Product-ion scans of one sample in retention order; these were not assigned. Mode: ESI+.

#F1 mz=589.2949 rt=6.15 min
180.104;55.52%
210.116;9.78%
299.138;100.00%
300.138;12.96%
301.156;67.48%
302.162;18.58%
303.171;82.62%
304.178;10.27%
343.165;11.25%
466.240;13.45%
513.485;14.92%
586.054;10.52%
587.287;12.96%
589.300;19.80%

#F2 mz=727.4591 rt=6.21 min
84.991;94.46%
101.054;74.98%
157.118;100.00%
161.009;74.98%
220.937;63.91%
479.254;69.45%
507.499;72.25%
524.896;66.65%
593.090;100.00%
640.918;72.25%
665.327;88.86%
679.036;88.86%
680.448;74.98%
701.115;66.65%

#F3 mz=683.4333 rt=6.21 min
104.109;8.06%
133.024;8.89%
177.104;8.61%
196.967;11.11%
245.868;8.06%
291.716;11.39%
299.263;9.17%
365.122;10.28%
508.509;14.17%
518.132;8.33%
628.537;9.17%
642.070;12.78%
645.278;8.61%
683.429;100.00%

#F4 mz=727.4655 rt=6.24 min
171.067;2.49%
213.116;2.76%
214.118;2.49%
235.127;2.95%
384.040;4.24%
414.037;2.49%
436.060;2.58%
510.805;3.13%
614.923;2.58%
641.351;4.70%
645.580;3.59%
663.038;3.50%
725.039;4.05%
727.462;100.00%

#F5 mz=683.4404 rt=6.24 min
160.104;3.97%
171.067;3.97%
183.098;4.09%
231.040;5.77%
308.154;5.05%
376.013;4.21%
510.527;3.73%
533.124;3.24%
538.517;4.21%
560.284;3.37%
628.701;4.81%
638.238;4.09%
680.487;8.05%
683.437;100.00%

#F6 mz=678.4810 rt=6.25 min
185.079;34.79%
317.118;30.44%
387.037;30.44%
393.293;32.62%
411.414;41.31%
438.234;32.62%
451.045;34.79%
485.834;36.96%
493.025;31.52%
509.501;44.56%
537.536;30.44%
538.522;50.00%
661.454;43.48%
678.479;100.00%

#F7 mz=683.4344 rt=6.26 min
140.988;2.96%
173.065;2.51%
359.321;2.78%
423.162;2.60%
478.253;2.24%
597.316;2.96%
604.870;2.87%
639.303;2.33%
643.050;2.42%
663.436;2.33%
680.380;2.60%
681.144;2.51%
681.416;2.33%
683.441;100.00%

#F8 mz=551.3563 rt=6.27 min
126.071;2.92%
127.038;4.33%
129.072;3.42%
203.045;2.72%
248.802;2.92%
373.140;3.52%
403.452;3.02%
465.250;6.24%
497.728;2.82%
516.220;3.42%
523.999;3.42%
536.152;2.92%
549.323;3.32%
551.356;100.00%

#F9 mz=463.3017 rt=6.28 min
100.945;3.50%
154.943;4.38%
157.105;4.09%
166.911;4.09%
199.103;4.38%
252.152;4.67%
307.142;3.94%
340.956;3.80%
350.767;4.53%
363.174;3.94%
401.128;5.84%
409.044;4.09%
416.176;4.09%
463.304;100.00%

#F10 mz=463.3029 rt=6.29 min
81.071;3.67%
144.100;3.82%
170.091;3.97%
178.981;4.89%
186.085;5.19%
190.126;4.58%
327.287;3.82%
337.168;4.12%
377.192;3.51%
379.195;3.82%
420.512;5.04%
446.299;5.04%
460.836;4.28%
463.307;100.00%

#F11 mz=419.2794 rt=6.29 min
155.100;4.23%
177.090;4.54%
254.132;4.86%
283.980;6.43%
287.230;4.54%
296.246;5.49%
313.086;4.07%
322.244;5.02%
327.726;5.80%
333.163;6.90%
351.267;10.97%
373.093;6.59%
376.970;5.17%
419.280;100.00%

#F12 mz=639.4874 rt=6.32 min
321.209;15.38%
322.211;6.27%
339.221;100.00%
340.226;15.61%
341.224;4.79%
355.209;2.79%
357.163;5.01%
357.232;94.14%
358.234;16.02%
359.233;5.30%
375.240;37.50%
376.246;8.32%
637.376;2.34%
639.487;83.25%

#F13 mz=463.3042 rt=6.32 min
165.087;7.86%
169.022;10.78%
172.067;4.21%
186.088;4.75%
212.968;4.75%
220.100;4.93%
283.263;7.13%
313.284;4.21%
397.203;5.30%
423.028;4.21%
431.287;5.85%
437.158;4.21%
445.386;5.48%
463.305;100.00%

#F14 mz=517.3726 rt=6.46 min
118.065;7.62%
161.133;9.64%
230.998;7.87%
253.204;7.10%
292.105;6.85%
302.948;9.14%
371.151;7.87%
378.153;6.85%
417.239;7.62%
441.376;7.62%
452.975;9.64%
493.496;8.88%
515.359;6.85%
517.380;100.00%

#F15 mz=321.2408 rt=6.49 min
81.025;5.94%
95.051;7.30%
129.101;5.94%
144.004;7.30%
164.110;6.49%
171.118;6.49%
172.941;6.76%
185.037;7.30%
198.856;6.76%
200.110;8.92%
205.012;11.89%
248.201;12.98%
319.276;6.22%
321.244;100.00%

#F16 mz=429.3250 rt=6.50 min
84.959;9.23%
158.965;7.07%
176.994;8.62%
241.218;8.92%
286.261;11.69%
296.889;8.92%
339.220;8.62%
343.032;9.23%
367.266;9.23%
369.178;9.23%
401.234;8.31%
417.008;9.84%
427.767;7.39%
429.321;100.00%

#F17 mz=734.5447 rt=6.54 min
130.161;5.55%
154.000;5.55%
156.987;4.78%
169.199;5.74%
184.073;100.00%
237.929;8.61%
265.147;4.21%
268.850;4.40%
309.993;4.78%
311.140;6.69%
391.240;4.21%
456.913;4.59%
634.910;4.40%
702.529;4.78%

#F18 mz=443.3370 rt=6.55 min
151.111;6.27%
165.092;18.26%
237.016;6.81%
246.909;7.09%
295.198;7.09%
301.007;7.09%
302.290;10.63%
356.215;7.09%
381.006;8.99%
412.161;6.54%
424.238;6.81%
427.305;8.72%
441.312;7.35%
443.333;100.00%

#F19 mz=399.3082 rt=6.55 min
135.961;6.88%
184.070;7.17%
191.959;7.74%
200.021;7.17%
264.898;8.31%
265.919;6.59%
298.145;6.30%
313.931;7.17%
334.199;6.02%
353.216;11.46%
353.963;6.59%
378.670;8.59%
397.447;9.74%
399.310;100.00%

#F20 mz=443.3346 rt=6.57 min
82.065;9.51%
82.943;6.88%
145.056;9.18%
151.071;6.88%
214.140;7.54%
370.972;7.54%
377.736;10.82%
385.732;6.88%
397.210;6.88%
403.188;10.82%
408.131;9.18%
425.745;10.49%
427.306;8.85%
443.328;100.00%

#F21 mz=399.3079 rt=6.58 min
85.025;10.73%
85.100;9.03%
111.117;7.81%
175.141;9.27%
253.098;7.32%
262.920;7.32%
292.062;7.32%
295.198;9.03%
305.134;9.51%
313.209;8.29%
329.061;8.54%
367.986;9.27%
397.317;7.56%
399.312;100.00%

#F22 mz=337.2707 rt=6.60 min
140.046;25.91%
188.148;23.44%
189.003;29.61%
197.111;30.87%
264.275;39.50%
295.268;22.21%
319.222;28.38%
331.188;24.68%
337.272;100.00%

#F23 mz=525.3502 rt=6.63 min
88.041;9.52%
104.110;10.47%
106.058;12.06%
109.095;12.70%
117.094;8.89%
179.005;7.62%
203.958;8.57%
324.903;9.52%
339.308;17.14%
341.297;24.76%
438.749;9.84%
508.312;12.06%
517.794;9.20%
525.350;100.00%

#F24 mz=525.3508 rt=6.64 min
102.056;8.21%
136.932;8.51%
184.049;8.81%
205.019;7.90%
205.106;8.21%
302.899;8.81%
317.002;7.90%
341.304;27.66%
347.174;9.42%
421.274;10.03%
522.335;9.12%
522.852;14.89%
523.337;8.81%
525.355;100.00%

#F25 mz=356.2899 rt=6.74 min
91.053;28.98%
95.079;35.00%
117.043;31.99%
119.083;39.98%
139.135;27.98%
245.226;71.99%
246.236;32.99%
263.239;100.00%
264.241;38.98%
270.112;37.98%
296.299;29.99%
338.275;51.00%
354.181;26.98%
354.319;40.98%

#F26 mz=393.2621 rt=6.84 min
113.059;7.21%
120.987;7.81%
159.007;9.31%
184.070;13.51%
186.991;8.41%
197.023;8.71%
212.916;7.51%
260.167;7.81%
260.935;9.31%
321.195;8.41%
331.239;13.51%
349.008;8.41%
359.798;7.51%
393.263;100.00%

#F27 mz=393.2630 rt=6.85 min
133.024;5.49%
151.150;4.83%
170.994;7.47%
184.075;5.49%
214.001;5.71%
264.275;6.59%
271.945;5.27%
316.176;5.71%
325.220;7.03%
335.102;5.71%
347.027;7.03%
357.927;5.05%
390.313;5.71%
393.262;100.00%

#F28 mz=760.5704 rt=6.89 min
125.030;5.02%
126.005;5.79%
184.074;100.00%
185.073;10.81%
186.077;12.55%
189.015;5.02%
204.092;9.08%
298.927;5.40%
317.084;6.76%
356.024;7.72%
367.844;5.21%
393.261;7.72%
610.346;6.56%
680.132;5.79%

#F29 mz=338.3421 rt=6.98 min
83.085;20.53%
95.082;22.71%
97.098;18.78%
107.087;12.23%
110.106;13.10%
153.169;12.67%
156.137;12.23%
163.147;10.92%
212.206;12.67%
313.222;12.23%
321.320;14.85%
322.320;14.41%
325.725;16.16%
338.340;100.00%

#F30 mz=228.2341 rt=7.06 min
84.081;10.62%
86.094;5.61%
90.974;20.35%
129.088;5.90%
158.972;6.49%
163.964;5.90%
180.023;5.31%
191.103;9.74%
192.102;5.90%
193.159;6.20%
216.065;7.08%
222.147;5.31%
228.237;100.00%

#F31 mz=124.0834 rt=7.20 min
79.044;5.15%
99.941;4.66%
102.891;4.18%
103.118;3.22%
124.086;100.00%

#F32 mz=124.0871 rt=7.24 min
83.044;2.73%
124.086;100.00%

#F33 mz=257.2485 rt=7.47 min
81.069;6.65%
85.103;8.86%
95.083;7.24%
99.121;5.47%
101.060;7.39%
103.073;5.32%
113.083;4.73%
113.127;5.02%
163.121;4.73%
173.106;4.87%
201.191;6.20%
237.216;5.02%
240.273;8.72%
257.251;100.00%

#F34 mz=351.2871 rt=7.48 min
83.076;8.39%
126.999;7.45%
141.023;8.70%
147.055;6.21%
147.082;8.70%
149.020;8.70%
157.084;8.07%
184.072;7.14%
277.285;6.52%
331.301;6.21%
332.188;9.01%
334.804;5.59%
349.190;13.98%
351.286;100.00%

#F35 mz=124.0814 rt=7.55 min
115.963;100.00%
119.060;52.53%

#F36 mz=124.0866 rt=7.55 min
123.047;2.77%
123.093;7.42%
123.964;3.86%
124.029;1.78%
124.065;3.86%
124.087;100.00%

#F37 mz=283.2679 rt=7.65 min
83.050;69.82%
83.085;88.67%
85.069;43.41%
99.118;100.00%
111.116;56.59%
133.984;69.82%
136.122;45.29%
149.131;79.25%
163.151;50.93%
181.159;50.93%
199.170;64.16%
203.164;45.29%
228.898;56.59%
248.251;69.82%

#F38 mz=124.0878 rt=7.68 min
107.060;4.46%
116.974;4.00%
124.087;100.00%

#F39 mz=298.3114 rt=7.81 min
80.948;12.50%
159.091;8.47%
163.042;10.48%
168.994;9.68%
170.020;10.08%
213.955;8.06%
252.859;9.27%
256.210;10.48%
256.265;100.00%
257.263;17.74%
270.888;10.08%
276.892;9.27%
282.071;16.13%
282.822;8.87%

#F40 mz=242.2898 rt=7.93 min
85.100;91.43%
99.116;100.00%
118.060;71.43%
165.080;74.29%
192.874;51.43%
202.986;51.43%

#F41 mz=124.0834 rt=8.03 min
82.064;2.43%
83.060;2.81%
84.054;2.81%
116.968;5.11%
124.087;100.00%

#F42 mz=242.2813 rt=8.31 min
242.107;4.51%
242.254;11.28%
242.284;100.00%

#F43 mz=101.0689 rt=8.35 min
83.032;4.90%
88.999;8.94%
94.033;14.70%
96.952;5.19%
101.071;100.00%

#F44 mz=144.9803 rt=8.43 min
84.087;3.17%
104.045;3.30%
116.967;2.77%
121.897;2.77%
121.927;5.01%
121.966;100.00%
123.965;2.64%
131.961;12.93%
144.981;37.06%

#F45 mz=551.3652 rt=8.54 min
82.921;43.99%
90.973;43.99%
244.991;36.01%
267.171;54.69%
280.257;36.01%
298.349;100.00%
344.224;38.68%
369.801;38.68%
385.718;40.00%
446.738;57.33%
504.671;37.33%
510.254;42.67%
548.880;46.67%
549.475;49.34%

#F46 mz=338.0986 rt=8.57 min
152.010;100.00%
160.921;63.86%
164.084;86.05%
172.978;69.43%
214.876;61.10%
321.314;80.52%

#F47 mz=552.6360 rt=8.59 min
130.042;3.19%
153.891;5.50%
190.908;3.96%
216.922;3.52%
296.327;3.52%
298.350;10.34%
299.353;8.47%
330.998;3.19%
342.776;3.96%
402.776;3.19%
508.984;3.08%
550.275;4.29%
550.629;100.00%
552.636;9.35%

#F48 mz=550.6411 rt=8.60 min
101.122;36.77%
132.986;42.54%
184.892;45.97%
190.905;41.38%
233.175;42.54%
234.170;34.49%
298.350;100.00%
352.801;36.77%
367.004;32.18%
371.168;32.18%
464.684;29.87%
511.906;44.82%
520.374;48.28%
548.989;29.87%

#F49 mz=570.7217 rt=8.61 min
184.892;11.71%
190.900;9.61%
211.047;11.71%
263.094;9.61%
284.802;10.81%
307.208;11.71%
314.809;10.51%
336.951;11.41%
342.783;13.21%
400.740;10.51%
550.483;9.01%
568.400;9.31%
568.564;16.52%
570.720;100.00%

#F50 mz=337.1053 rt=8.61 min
80.948;7.88%
99.048;10.61%
103.075;11.30%
184.890;8.56%
196.862;5.48%
210.958;6.16%
211.097;5.82%
218.858;9.25%
308.908;13.01%
309.171;7.88%
335.181;6.51%
337.108;100.00%

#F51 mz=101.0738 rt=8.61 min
100.072;19.93%
100.109;14.72%
101.052;14.11%
101.069;100.00%

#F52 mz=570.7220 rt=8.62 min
81.030;7.23%
115.072;8.79%
136.048;7.23%
184.890;7.49%
190.913;7.49%
206.894;12.14%
300.283;9.31%
344.771;7.49%
354.840;9.82%
365.679;7.49%
482.936;9.05%
533.388;8.27%
568.585;20.67%
570.724;100.00%

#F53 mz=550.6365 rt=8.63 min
82.036;3.49%
90.978;3.82%
99.069;3.16%
298.345;13.85%
299.355;3.92%
382.269;3.49%
432.150;3.49%
446.710;4.69%
470.896;2.84%
479.311;4.14%
547.976;3.16%
548.429;3.82%
549.066;2.73%
550.628;100.00%

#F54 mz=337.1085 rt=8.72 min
127.029;4.68%
137.068;13.45%
146.096;5.85%
151.153;10.53%
175.130;6.14%
208.896;6.73%
213.971;8.18%
243.049;6.73%
286.850;6.73%
293.148;6.73%
321.300;5.55%
326.913;6.43%
327.908;4.97%
337.104;100.00%

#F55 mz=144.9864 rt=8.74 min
86.100;1.85%
117.958;1.31%
118.965;1.54%
121.900;1.93%
121.940;1.62%
121.966;100.00%
122.970;2.00%
123.944;1.23%
123.967;6.78%
130.962;2.31%
131.962;10.40%

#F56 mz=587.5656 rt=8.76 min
80.947;49.44%
90.974;56.32%
184.889;100.00%
215.144;41.39%
233.058;51.72%
281.192;39.07%
284.811;77.02%
286.817;43.68%
300.122;28.74%
306.211;37.91%
352.892;44.83%
418.067;37.91%
547.643;56.32%
585.081;29.88%

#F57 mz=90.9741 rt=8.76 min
88.005;100.00%

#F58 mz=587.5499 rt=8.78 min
81.032;7.57%
184.889;16.97%
186.125;7.05%
250.847;9.66%
285.822;7.05%
299.129;8.87%
302.717;7.05%
343.165;6.79%
420.186;6.79%
462.204;6.79%
472.708;10.18%
583.282;7.83%
585.469;9.14%
587.554;100.00%

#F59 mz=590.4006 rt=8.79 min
216.919;7.75%
226.956;6.08%
247.837;5.47%
285.013;4.86%
299.137;5.77%
343.171;11.09%
352.804;8.67%
506.574;5.32%
524.182;5.47%
580.023;4.86%
587.495;13.98%
587.551;100.00%
588.550;34.49%
590.400;69.15%

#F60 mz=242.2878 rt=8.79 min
90.976;70.30%
107.967;43.25%
184.897;100.00%
203.988;62.19%

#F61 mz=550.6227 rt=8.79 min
90.975;10.20%
184.885;2.78%
216.099;3.01%
216.927;8.92%
242.849;2.78%
285.812;3.59%
296.327;2.90%
298.354;3.24%
299.348;3.01%
384.017;3.13%
384.732;4.64%
411.277;3.36%
446.735;5.33%
550.629;100.00%

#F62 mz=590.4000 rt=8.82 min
186.122;5.85%
216.921;4.91%
226.954;6.89%
228.816;4.63%
267.176;5.85%
352.798;5.10%
419.943;4.82%
456.842;4.06%
478.763;5.57%
587.438;4.25%
587.553;71.88%
588.501;4.91%
588.555;41.46%
590.401;100.00%

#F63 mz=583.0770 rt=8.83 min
80.946;100.00%
117.090;86.83%
175.147;55.23%
184.888;72.34%
186.124;63.12%
215.146;46.03%
247.832;59.17%
267.181;46.03%
280.263;59.17%
285.811;43.42%
331.246;47.36%
371.161;73.67%
559.866;47.36%
581.420;44.72%

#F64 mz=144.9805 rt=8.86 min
103.947;1.37%
118.984;1.80%
121.966;100.00%
122.969;4.63%
123.966;3.26%
131.960;10.88%
144.981;29.30%

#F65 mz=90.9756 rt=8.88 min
88.007;72.31%
89.002;100.00%

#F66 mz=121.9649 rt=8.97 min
105.068;9.02%
121.966;100.00%

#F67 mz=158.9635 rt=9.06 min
90.976;100.00%
133.977;6.91%
141.125;5.40%
158.963;6.60%

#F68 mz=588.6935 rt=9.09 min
82.944;100.00%
90.977;87.73%
149.134;45.62%
184.888;61.43%
216.923;78.96%
226.949;75.46%
250.857;78.96%
251.096;52.63%
252.881;73.70%
302.823;49.12%
343.171;54.38%
352.794;47.37%
420.791;84.22%
543.228;50.88%

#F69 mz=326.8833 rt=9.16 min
90.975;100.00%
126.028;6.11%
152.005;7.50%
158.964;68.90%
186.222;6.39%
187.076;9.72%
190.902;13.33%
194.802;6.39%
194.864;8.89%
259.003;9.44%
261.896;9.72%
279.910;13.61%
280.897;6.67%
325.013;6.95%

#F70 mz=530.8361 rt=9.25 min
89.914;6.82%
90.976;11.94%
99.112;5.97%
128.953;9.17%
140.070;6.82%
158.962;20.47%
190.905;7.89%
192.911;5.55%
208.924;9.59%
226.952;100.00%
243.261;6.61%
280.933;5.55%
420.805;7.25%
487.390;8.53%

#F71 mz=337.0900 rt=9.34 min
107.966;51.27%
169.029;94.85%
200.959;48.73%
269.001;58.96%
281.090;58.96%
308.191;84.62%
335.179;100.00%

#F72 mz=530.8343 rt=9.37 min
80.948;9.08%
90.978;26.83%
128.951;6.71%
140.078;5.52%
145.101;7.30%
158.963;32.15%
184.895;7.50%
191.902;8.87%
226.953;100.00%
244.966;6.71%
347.793;9.66%
367.250;8.68%
395.172;6.71%
448.815;8.48%

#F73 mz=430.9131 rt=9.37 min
90.976;45.73%
158.963;31.57%
184.893;16.11%
192.902;10.86%
226.952;100.00%
260.893;8.88%
294.939;17.43%
320.859;13.49%
409.314;9.87%
428.225;9.21%
428.307;8.88%
428.342;9.54%
429.284;29.27%
429.317;24.34%

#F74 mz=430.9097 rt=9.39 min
90.976;33.67%
125.133;9.97%
131.001;7.56%
147.048;7.21%
163.003;9.28%
184.894;7.21%
226.926;14.43%
226.951;100.00%
258.826;9.62%
315.113;10.65%
320.867;17.87%
346.794;7.21%
362.927;7.21%
429.280;15.12%

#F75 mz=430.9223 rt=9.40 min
90.975;65.48%
152.017;12.46%
158.964;51.76%
176.975;11.18%
203.067;8.62%
226.953;100.00%
262.951;8.31%
286.988;10.22%
294.977;8.95%
386.918;8.62%
388.878;8.95%
428.305;24.28%
429.287;19.81%
429.334;10.86%

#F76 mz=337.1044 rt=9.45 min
107.046;8.19%
169.025;4.62%
170.023;3.78%
182.890;4.83%
198.026;5.46%
204.051;4.83%
242.855;4.62%
252.877;10.08%
256.263;4.41%
270.968;4.83%
317.292;5.25%
335.206;5.04%
337.103;100.00%

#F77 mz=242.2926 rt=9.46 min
85.101;100.00%
87.975;49.19%
90.974;28.57%
106.963;41.25%
107.966;28.57%
141.084;30.16%
173.019;36.51%
175.001;66.67%
184.892;74.58%
195.148;28.57%
202.896;25.39%
215.884;25.39%
221.001;28.57%
226.163;46.01%

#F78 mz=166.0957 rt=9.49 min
83.060;5.81%
84.043;4.61%
107.973;8.82%
109.077;4.61%
123.055;7.42%
124.062;6.41%
124.088;24.45%
125.082;12.43%
126.071;6.01%
148.087;4.81%
149.076;5.21%
149.096;5.21%
150.060;4.21%
166.097;100.00%

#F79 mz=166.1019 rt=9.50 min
107.039;5.73%
123.083;3.74%
124.085;100.00%
125.089;16.96%
138.100;4.41%
147.092;5.29%
148.090;4.41%
149.090;5.95%
150.980;5.95%
166.099;81.74%

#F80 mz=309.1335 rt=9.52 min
80.948;9.06%
90.976;5.62%
126.089;7.50%
174.045;10.63%
184.886;25.93%
191.990;10.00%
205.084;10.94%
223.121;10.94%
268.295;5.94%
293.100;5.62%
295.863;10.31%
307.146;7.50%
307.178;6.56%
309.132;100.00%

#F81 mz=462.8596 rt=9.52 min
90.976;26.25%
144.980;5.17%
158.936;5.37%
158.965;75.83%
169.128;7.64%
184.888;5.37%
226.949;100.00%
232.004;5.79%
298.862;5.17%
303.887;5.17%
326.879;8.47%
326.949;4.75%
385.274;4.75%
422.978;4.96%

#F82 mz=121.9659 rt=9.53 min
95.056;10.80%
98.950;15.91%
121.965;100.00%

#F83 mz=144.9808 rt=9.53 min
103.950;1.24%
104.046;3.48%
121.966;100.00%
122.969;4.53%
131.934;1.05%
131.962;12.19%
133.958;1.00%
144.981;18.38%

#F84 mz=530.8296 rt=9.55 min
90.977;48.95%
120.985;13.60%
158.963;52.25%
163.000;9.06%
191.905;9.97%
226.952;100.00%
228.953;7.86%
258.998;8.15%
284.808;11.48%
294.944;14.20%
358.820;7.55%
394.876;9.06%
423.969;8.15%
424.501;8.46%

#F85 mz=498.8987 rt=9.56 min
90.977;20.34%
101.071;16.61%
158.964;24.74%
184.890;15.93%
224.909;9.49%
226.950;100.00%
227.023;10.51%
252.875;18.31%
261.166;10.51%
284.826;17.29%
294.936;14.23%
295.110;10.17%
362.924;23.39%
496.333;10.17%

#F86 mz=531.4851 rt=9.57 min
90.975;12.59%
158.964;30.22%
170.960;3.65%
206.921;4.00%
226.904;4.00%
226.951;100.00%
294.943;5.53%
298.861;4.82%
365.012;4.00%
468.084;4.00%
489.006;3.65%
529.402;6.47%
529.454;3.77%
531.487;81.98%

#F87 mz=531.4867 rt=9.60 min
90.977;13.46%
107.968;1.50%
151.998;1.34%
158.965;10.52%
178.014;2.14%
226.951;40.06%
227.955;3.15%
260.211;1.66%
328.876;1.87%
361.800;1.71%
362.904;1.60%
396.962;2.08%
491.213;1.44%
531.486;100.00%

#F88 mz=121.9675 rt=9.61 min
106.031;5.55%
107.072;6.62%
121.965;100.00%

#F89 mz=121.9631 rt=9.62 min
80.938;10.31%
82.065;38.67%
100.948;9.28%
121.964;100.00%

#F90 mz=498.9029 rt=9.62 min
80.949;15.09%
90.976;34.08%
122.983;8.10%
124.076;10.06%
135.004;13.40%
158.963;46.66%
184.888;11.45%
216.929;10.61%
226.952;100.00%
234.979;7.82%
265.970;7.82%
294.939;13.68%
320.872;9.50%
362.933;19.56%

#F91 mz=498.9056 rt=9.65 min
90.975;53.47%
130.069;10.42%
135.004;19.45%
158.965;50.68%
215.088;11.80%
226.950;100.00%
261.179;11.80%
294.945;15.28%
331.161;16.66%
362.933;12.50%
396.715;13.89%
428.006;11.80%
457.229;10.77%
496.839;12.84%

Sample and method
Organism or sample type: Homo sapiens
Instrument: impact
Material: feces
Extract: ethanol-water (9:1)
Method: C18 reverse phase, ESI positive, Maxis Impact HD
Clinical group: healthy
Time: day 18
Data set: Malawi Legume Study
Repository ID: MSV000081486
